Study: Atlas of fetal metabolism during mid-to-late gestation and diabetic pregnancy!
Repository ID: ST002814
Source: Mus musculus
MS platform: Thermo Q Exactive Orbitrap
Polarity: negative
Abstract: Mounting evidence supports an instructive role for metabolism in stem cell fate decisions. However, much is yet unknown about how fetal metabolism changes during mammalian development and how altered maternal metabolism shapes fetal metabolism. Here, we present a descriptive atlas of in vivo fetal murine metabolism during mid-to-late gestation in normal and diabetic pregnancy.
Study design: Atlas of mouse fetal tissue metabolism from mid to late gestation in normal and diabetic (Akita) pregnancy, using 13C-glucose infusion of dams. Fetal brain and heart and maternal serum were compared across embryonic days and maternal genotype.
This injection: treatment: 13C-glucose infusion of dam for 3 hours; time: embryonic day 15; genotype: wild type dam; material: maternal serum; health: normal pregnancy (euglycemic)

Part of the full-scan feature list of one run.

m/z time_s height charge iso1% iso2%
294.9159 985 2.6e5 - - -
256.9257 985 2.4e5 - - -
399.8821 985 2.3e5 - - -
188.9493 985 2.3e5 - - -
122.9720 985 2.1e5 - - -
334.9160 985 2.1e5 - - -
400.8936 985 2.0e5 - - -
400.8874 985 1.9e5 - - -
310.9339 985 1.8e5 - - -
758.7495 985 1.7e5 - - -
162.9517 985 1.6e5 - - -
401.0784 985 1.6e5 - - -
206.9791 985 1.5e5 - - -
206.9385 985 1.5e5 - - -
372.8915 985 1.4e5 - - -
431.8664 985 1.3e5 - - -
180.9593 985 1.3e5 - - -
362.8897 985 1.3e5 - - -
643.7940 985 1.3e5 - - -
184.9750 985 1.3e5 - - -
228.9761 985 1.2e5 - - -
84.9891 985 1.2e5 - - -
640.7770 985 1.2e5 - - -
296.9180 985 1.2e5 - - -
248.9958 985 1.1e5 - - -
180.9248 985 1.0e5 - - -
495.8395 985 9.0e4 - - -
91.6373 985 8.7e4 - - -
438.8634 985 8.7e4 - - -
864.7125 985 8.6e4 - - -
655.2868 985 7.9e4 - - -
91.6366 985 6.8e4 - - -
478.8555 985 6.8e4 - - -
160.9631 985 6.7e4 - - -
83.7239 985 6.5e4 - - -
246.8970 985 6.3e4 - - -
103.0133 985 4.3e4 - - -
188.9450 988 4.0e5 - - -
122.9696 988 3.5e5 - - -
294.9556 988 2.9e5 - - -
166.9787 988 2.9e5 - - -
100.9807 988 2.8e5 - - -
162.9810 988 2.3e5 - - -
620.7815 988 2.2e5 - - -
81.9895 988 2.1e5 - - -
140.9941 988 2.0e5 - - -
567.7992 988 2.0e5 - - -
141.0212 988 2.0e5 - - -
184.9928 988 1.8e5 - - -
134.9714 988 1.7e5 - - -
143.0309 988 1.4e5 - - -
165.0130 988 1.4e5 - - -
334.9215 988 1.3e5 - - -
332.8995 988 1.3e5 - - -
122.9737 988 1.2e5 - - -
144.9931 988 1.1e5 - - -
662.7725 988 8.4e4 - - -
402.8824 988 7.7e4 - - -
292.9073 988 7.6e4 - - -
114.9997 988 6.5e4 - - -
100.9740 991 4.5e5 - - -
734.7317 991 4.2e5 - - -
302.8895 991 2.9e5 - - -
200.9559 991 2.7e5 - - -
946.6594 991 2.6e5 - - -
166.9345 991 2.1e5 - - -
587.7942 991 2.0e5 - - -
461.8355 991 1.9e5 - - -
122.9855 991 1.7e5 - - -
122.9565 991 1.6e5 - - -
188.9750 991 1.5e5 - - -
606.7856 991 1.5e5 - - -
188.9212 991 1.3e5 - - -
668.7601 991 1.3e5 - - -
100.9983 991 1.2e5 - - -
122.9752 991 1.2e5 - - -
228.9800 991 1.0e5 - - -
100.9770 991 8.4e4 - - -
100.9911 991 7.9e4 - - -
143.9899 991 7.7e4 - - -
144.9273 991 7.4e4 - - -
359.8690 994 3.5e5 - - -
856.6700 994 2.8e5 - - -
204.9452 994 2.2e5 - - -
458.8308 994 1.8e5 - - -
204.9879 994 1.6e5 - - -
244.9460 994 1.4e5 - - -
622.7596 994 1.4e5 - - -
245.0043 994 1.1e5 - - -
166.9267 994 6.0e4 - - -
293.8976 997 5.0e5 - - -
371.8453 997 4.7e5 - - -
253.9051 997 4.5e5 - - -
660.7151 997 3.3e5 - - -
474.8042 997 2.5e5 - - -
204.9018 997 2.2e5 - - -
122.9790 997 2.1e5 - - -
391.8410 997 1.9e5 - - -
269.9001 997 1.8e5 - - -
138.9334 997 1.5e5 - - -
